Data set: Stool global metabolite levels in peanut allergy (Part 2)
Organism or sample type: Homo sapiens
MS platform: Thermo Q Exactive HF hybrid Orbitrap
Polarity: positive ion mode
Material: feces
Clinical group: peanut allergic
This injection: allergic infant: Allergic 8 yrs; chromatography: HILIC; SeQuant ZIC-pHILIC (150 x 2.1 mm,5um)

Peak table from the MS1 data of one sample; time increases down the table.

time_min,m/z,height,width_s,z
6.78,211.0717,2.8e5,13,-
6.78,194.0813,2.7e5,21,-
6.78,252.1221,2.6e5,14,-
6.78,339.1904,2.1e5,17,-
6.78,239.1032,2.0e5,11,-
6.78,165.0582,1.8e5,16,-
6.81,186.1126,4.4e5,18,-
6.81,158.1177,3.6e5,28,-
6.81,325.1770,3.3e5,23,-
6.81,297.1429,3.2e5,17,-
6.81,242.1028,3.0e5,8,-
6.81,325.1738,2.9e5,21,-
6.81,145.1051,2.9e5,13,-
6.81,485.2253,2.8e5,11,-
6.81,244.1290,2.6e5,11,-
6.81,355.1854,2.5e5,22,-
6.81,248.1115,2.4e5,13,-
6.81,203.0912,2.2e5,8,-
6.81,299.1591,2.2e5,14,-
6.81,218.1386,2.1e5,32,-
6.83,216.1346,5.5e5,11,-
6.83,141.0446,4.9e5,17,-
6.83,141.4633,4.7e5,8,-
6.83,367.1842,4.2e5,18,-
6.83,185.1106,3.4e5,20,-
6.83,143.0665,3.1e5,8,-
6.83,154.0499,2.9e5,11,-
6.83,203.1028,2.8e5,7,-
6.83,152.1281,2.7e5,37,-
6.83,256.1279,2.5e5,5,-
6.83,254.1140,1.2e5,20,-
6.86,240.0866,5.8e5,13,-
6.86,141.4334,4.7e5,16,-
6.86,275.1393,3.5e5,15,-
6.86,224.1287,2.7e5,33,-
6.88,132.1020,7.0e5,13,-
6.88,262.1092,6.3e5,25,-
6.88,140.6995,5.1e5,16,-
6.88,269.1478,4.3e5,17,-
6.88,257.1494,4.2e5,22,-
6.88,218.1026,3.8e5,14,-
6.88,141.0911,3.4e5,12,-
6.88,123.0554,2.6e5,18,-
6.88,121.7745,1.4e5,8,-
6.88,140.7898,1.4e5,13,-
6.88,316.1492,1.3e5,20,-
6.92,478.2269,5.0e5,11,-
6.92,142.0994,4.9e5,18,-
6.92,269.1503,4.0e5,17,-
6.92,141.0402,3.1e5,17,-
6.92,68.0499,2.9e5,9,-
6.92,141.0310,2.7e5,15,-
6.92,96.2130,1.6e5,9,-
6.92,287.1593,1.6e5,25,-
6.92,77.9352,1.5e5,9,-
6.92,293.1483,1.4e5,28,-
6.92,309.1434,1.3e5,17,-
6.94,155.0815,6.7e5,11,-
6.94,141.0847,6.6e5,11,-
6.94,231.1334,6.1e5,23,-
6.94,141.0460,6.0e5,18,-
6.94,131.0491,5.5e5,9,-
6.94,141.0984,5.0e5,23,-
6.94,99.0444,4.9e5,17,-
6.94,243.1345,4.1e5,58,-
6.94,192.1228,3.9e5,9,-
6.94,135.1016,3.8e5,20,-
6.94,86.3543,3.0e5,15,-
6.94,148.0392,2.8e5,13,-
6.94,96.2203,1.6e5,23,-
6.94,96.2171,1.6e5,22,-
6.94,279.1437,1.4e5,37,-
6.94,270.1439,1.3e5,16,-
6.94,274.1635,1.1e5,13,-
6.94,82.0529,1.1e5,20,-
6.96,153.9990,6.3e5,23,-
6.96,107.0493,4.7e5,22,-
6.96,238.1068,4.1e5,9,-
6.96,188.0318,4.0e5,11,-
6.96,300.3446,3.8e5,25,-
6.96,246.1450,3.4e5,12,-
6.96,107.8731,2.7e5,12,-
6.96,185.1284,2.2e5,26,-
6.96,271.1645,1.7e5,26,-
6.96,70.6917,1.4e5,20,-
6.96,77.8179,1.2e5,25,-
6.96,392.1807,1.2e5,15,-
6.96,284.1113,1.1e5,23,-
6.99,149.0233,7.4e5,23,-
6.99,207.1131,6.5e5,17,-
6.99,640.3412,4.5e5,31,-
6.99,483.2039,4.4e5,15,-
6.99,91.0546,3.9e5,12,-
6.99,279.1341,2.0e5,17,-
6.99,485.2288,1.8e5,32,-
6.99,81.0449,1.7e5,15,-
6.99,77.0388,1.5e5,17,-
6.99,86.3591,1.4e5,9,-
6.99,324.1908,1.4e5,23,-
7.01,120.1044,3.7e5,17,-
